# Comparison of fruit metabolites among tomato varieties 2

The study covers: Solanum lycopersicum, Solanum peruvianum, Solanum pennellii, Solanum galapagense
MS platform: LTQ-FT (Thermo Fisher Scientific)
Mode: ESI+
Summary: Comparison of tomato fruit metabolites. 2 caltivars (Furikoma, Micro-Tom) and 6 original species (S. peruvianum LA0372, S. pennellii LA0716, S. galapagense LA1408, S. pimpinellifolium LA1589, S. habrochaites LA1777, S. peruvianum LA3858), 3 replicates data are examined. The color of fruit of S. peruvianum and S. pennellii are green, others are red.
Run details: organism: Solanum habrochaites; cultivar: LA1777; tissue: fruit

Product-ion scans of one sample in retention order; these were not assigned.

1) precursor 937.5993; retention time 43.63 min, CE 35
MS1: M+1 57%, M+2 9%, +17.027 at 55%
303.2625 295
415.1456 999
685.7029 404
711.7209 263
756.9545 884
771.6993 592
801.4837 294
873.6384 482
894.5888 231
909.8300 666
919.4601 247

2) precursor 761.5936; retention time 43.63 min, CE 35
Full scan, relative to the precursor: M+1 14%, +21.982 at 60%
420.4695 86
426.2703 71
465.1130 195
478.5701 292
496.4367 457
497.4293 591
498.7977 296
504.3107 263
505.2654 999
523.2896 137
576.6054 595
578.0757 169
595.6631 94
605.7071 228
620.3230 68
663.3950 87
711.3568 68
743.1745 443

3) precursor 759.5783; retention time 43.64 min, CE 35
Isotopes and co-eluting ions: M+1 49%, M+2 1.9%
478.3371 535
479.4049 160
496.1827 999
497.3097 244
502.4157 719
503.2499 793
504.2476 118
520.8195 355
712.8452 379
715.5878 39

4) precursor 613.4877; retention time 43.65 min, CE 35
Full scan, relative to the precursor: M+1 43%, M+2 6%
261.1994 73
333.2756 82
335.2164 87
337.3158 101
355.4127 56
369.4173 59
448.3024 116
475.3287 60
489.2914 134
503.3496 192
517.3510 69
521.5121 422
529.4920 68
539.4374 285
543.4462 64
557.5120 102
577.4860 64
595.4207 999

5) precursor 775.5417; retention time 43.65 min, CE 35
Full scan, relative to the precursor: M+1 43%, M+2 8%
423.0593 104
443.3080 93
497.4487 103
538.4306 83
551.4689 126
611.8366 87
613.5102 999
631.3912 167
645.4435 176
647.3393 72
653.4669 100
663.3504 85
693.1403 73
703.5178 75
721.5522 181
739.4637 446
756.8826 252
757.5154 618

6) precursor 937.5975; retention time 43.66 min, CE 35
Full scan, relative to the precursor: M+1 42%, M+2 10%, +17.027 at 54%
341.1591 416
414.1934 260
451.8691 270
507.5335 391
607.2256 181
609.2288 174
643.2343 141
697.1292 488
736.1948 549
737.3245 451
786.0923 746
809.4836 135
826.8431 205
828.2714 224
849.3563 121
873.0967 999
877.0495 274
891.1911 97

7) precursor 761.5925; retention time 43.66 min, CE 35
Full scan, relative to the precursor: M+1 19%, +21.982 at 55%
345.1583 51
448.9731 124
478.2822 431
479.2001 999
480.3514 279
496.2336 52
497.2846 488
498.4602 156
503.3493 169
504.8558 740
521.2303 138
523.2995 159
527.5277 51
548.4769 294
576.4131 41
578.0898 135
589.5482 100
743.2114 462

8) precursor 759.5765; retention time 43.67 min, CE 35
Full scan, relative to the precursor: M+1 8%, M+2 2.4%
353.4069 134
478.3281 236
479.4420 176
489.6613 191
496.2404 999
502.2839 509
503.5552 454

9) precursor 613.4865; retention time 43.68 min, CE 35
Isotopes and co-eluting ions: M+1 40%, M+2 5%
315.2198 63
317.3598 64
335.3106 122
337.3220 94
355.3420 56
448.3061 104
489.3300 120
503.4666 245
515.4788 69
517.3962 59
521.4509 459
529.4301 79
531.4026 64
539.4325 324
543.4577 94
557.3697 77
577.5197 91
595.4110 999

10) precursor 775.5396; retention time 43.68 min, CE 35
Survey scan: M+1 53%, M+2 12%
328.9652 96
332.9861 51
443.4182 149
455.1786 70
461.4808 62
548.0318 120
595.3482 125
613.5668 999
634.9907 67
682.6553 125
687.9634 70
695.6085 46
697.4001 56
701.9124 110
712.4745 50
739.5261 109
753.1169 63
757.5196 185

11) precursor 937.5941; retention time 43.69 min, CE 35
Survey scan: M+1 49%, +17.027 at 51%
342.8553 488
431.2341 952
603.8930 327
605.4896 999
681.5087 192
795.7722 278
874.6207 185
905.6650 494
915.1786 278
919.5795 564

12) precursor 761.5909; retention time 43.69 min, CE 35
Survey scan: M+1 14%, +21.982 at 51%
439.1757 135
459.4683 109
478.3367 511
489.2015 107
497.3773 999
504.4244 849
505.3685 316
576.4780 446
577.4113 75
579.1169 145
589.6379 79
619.4506 79
633.5386 454
650.5478 183
703.4424 145
712.2952 377
733.4198 160
742.8015 117

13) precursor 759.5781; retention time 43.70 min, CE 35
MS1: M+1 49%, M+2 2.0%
335.6826 175
337.2665 129
373.7220 158
403.3642 96
448.2448 105
469.9825 461
478.2654 195
479.2811 313
496.4838 946
497.4542 297
502.2733 840
503.3297 999
575.3787 106
576.7615 159
595.9477 300
667.6271 105
723.4342 141
740.9614 237

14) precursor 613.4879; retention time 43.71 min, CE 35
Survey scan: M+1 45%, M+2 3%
333.2254 52
335.3601 97
337.3416 140
355.2940 52
448.3382 107
475.3441 52
487.5121 51
489.3733 122
503.4312 254
511.4069 59
515.4349 56
521.4698 416
529.3874 99
539.4838 270
557.5294 73
559.4837 79
577.4194 77
595.4328 999

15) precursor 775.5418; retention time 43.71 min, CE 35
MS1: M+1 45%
281.1378 104
349.9160 67
485.4298 40
539.5259 40
563.5898 42
595.5575 39
611.8817 53
613.5147 999
634.3701 95
677.3179 49
687.7820 44
690.9045 56
709.4333 47
715.5302 46
721.5659 130
732.1870 47
739.7339 386
757.4763 404

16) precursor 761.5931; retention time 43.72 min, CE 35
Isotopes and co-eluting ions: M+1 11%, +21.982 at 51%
422.8745 69
443.2133 263
446.2590 70
455.2554 97
469.4860 109
479.5713 588
491.5416 65
496.4669 858
497.2449 591
498.4944 429
499.5374 191
504.3869 999
505.3683 550
510.3797 73
523.3211 122
576.6866 297
620.2832 70
743.6224 75

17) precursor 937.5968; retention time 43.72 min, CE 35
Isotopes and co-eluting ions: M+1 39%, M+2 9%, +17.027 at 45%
367.6938 174
404.2982 129
430.9774 250
502.1809 262
577.6300 114
659.3432 999
681.1347 766
757.5198 533
775.6317 94
789.0176 174
817.3101 278
905.1455 134
909.5610 368

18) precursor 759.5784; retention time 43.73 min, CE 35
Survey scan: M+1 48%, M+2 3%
282.2339 65
443.2857 71
478.3378 205
479.0864 89
496.5648 708
497.2185 455
502.3667 999
574.4785 47
607.3146 61
655.4667 95
713.5781 31

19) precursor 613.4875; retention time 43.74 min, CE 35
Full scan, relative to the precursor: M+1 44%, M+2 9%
335.3488 84
337.3538 99
355.4368 42
383.2924 58
448.2186 87
475.4788 63
489.5051 82
503.4893 216
515.5164 56
517.3642 79
521.5122 422
529.4455 61
531.3222 43
539.4387 262
543.3652 90
557.3923 64
577.3967 67
595.5206 999

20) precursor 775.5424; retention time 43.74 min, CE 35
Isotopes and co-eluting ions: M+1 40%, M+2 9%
241.2127 45
339.0170 62
347.3214 46
387.1078 68
487.9403 62
529.8447 115
560.1886 73
599.6068 116
613.5220 999
629.5357 49
661.2448 59
683.3206 113
700.7870 62
721.4713 76
729.7031 86
739.7916 46
752.4111 88
757.4520 252

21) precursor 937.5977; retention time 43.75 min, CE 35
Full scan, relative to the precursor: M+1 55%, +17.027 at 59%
324.7720 218
329.1416 146
417.1628 112
459.3931 169
571.8684 419
615.3543 579
706.5699 307
712.2247 98
759.6036 92
766.4615 422
838.9661 799
891.6639 999
914.6015 518
919.3202 180
920.8599 410

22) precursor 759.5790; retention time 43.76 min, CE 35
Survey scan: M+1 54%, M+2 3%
251.1472 238
478.4180 540
479.4524 74
496.4197 999
497.4234 465
502.3612 707
503.3647 443
520.3638 77
521.4614 106
574.4600 47
576.5526 404
587.7278 103
618.4903 372
705.6457 149

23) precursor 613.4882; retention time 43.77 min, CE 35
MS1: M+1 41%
299.3685 62
333.2621 72
335.3876 90
337.3325 83
355.4287 50
383.3136 65
448.3177 121
475.3993 50
489.2867 84
503.3596 223
517.4239 80
521.5313 450
529.4664 66
539.3777 255
543.4352 67
557.5554 78
577.5873 94
595.4032 999

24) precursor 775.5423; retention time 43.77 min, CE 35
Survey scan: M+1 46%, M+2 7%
385.4746 70
452.5339 51
503.1282 48
543.5344 77
567.6270 48
577.3908 43
611.6092 63
613.5154 999
627.7215 42
631.3112 112
636.7129 65
645.4321 140
646.6489 59
685.4761 70
701.9526 160
721.3608 117
742.7239 70
757.3793 266

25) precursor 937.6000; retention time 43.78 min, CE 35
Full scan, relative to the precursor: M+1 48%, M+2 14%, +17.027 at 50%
391.3179 93
539.5394 93
659.3330 140
739.2040 218
809.2088 864
816.6536 447
841.7233 333
846.7204 295
881.5606 77
919.5137 999

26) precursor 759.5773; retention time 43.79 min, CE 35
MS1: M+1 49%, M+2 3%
369.4135 73
463.9501 50
465.0788 81
478.3520 416
479.4883 359
495.8005 197
496.4346 999
497.3029 142
502.3377 386
503.3954 202
575.3246 513
576.1778 126
617.9871 45
648.3778 78

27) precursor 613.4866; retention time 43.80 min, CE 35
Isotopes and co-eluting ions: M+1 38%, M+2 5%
259.2654 56
333.2954 64
335.3539 132
337.3005 100
355.3058 63
448.2501 189
475.3629 49
489.4181 124
503.3976 209
515.4314 52
517.3386 96
521.4926 422
529.4467 85
539.4711 207
543.4434 73
557.4315 78
577.4608 78
595.4503 999

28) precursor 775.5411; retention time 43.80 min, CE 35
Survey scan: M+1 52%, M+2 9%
229.2645 123
353.3418 132
365.2881 87
481.2410 120
487.6619 72
611.2953 101
613.4024 999
619.7466 81
635.4960 77
646.7902 100
667.6647 116
691.8896 88
695.6006 72
701.7893 408
739.4771 95
746.4619 77
755.9210 89
757.3334 407

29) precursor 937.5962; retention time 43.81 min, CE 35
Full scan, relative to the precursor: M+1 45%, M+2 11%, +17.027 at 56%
353.3376 173
383.4207 88
392.7968 60
484.9180 223
589.2003 651
599.2516 144
680.2933 325
714.5709 78
757.5515 145
787.0936 616
798.0842 153
808.7811 255
842.8017 117
869.5576 81
897.5300 560
909.2713 546
919.6933 999

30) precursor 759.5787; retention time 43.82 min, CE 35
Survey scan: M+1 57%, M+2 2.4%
456.9628 124
478.2712 427
479.3267 218
496.3685 999
497.3739 128
502.3624 940
503.3752 128
520.3165 52
521.4847 21
575.3959 94
576.7180 162
577.6354 24
741.6043 313
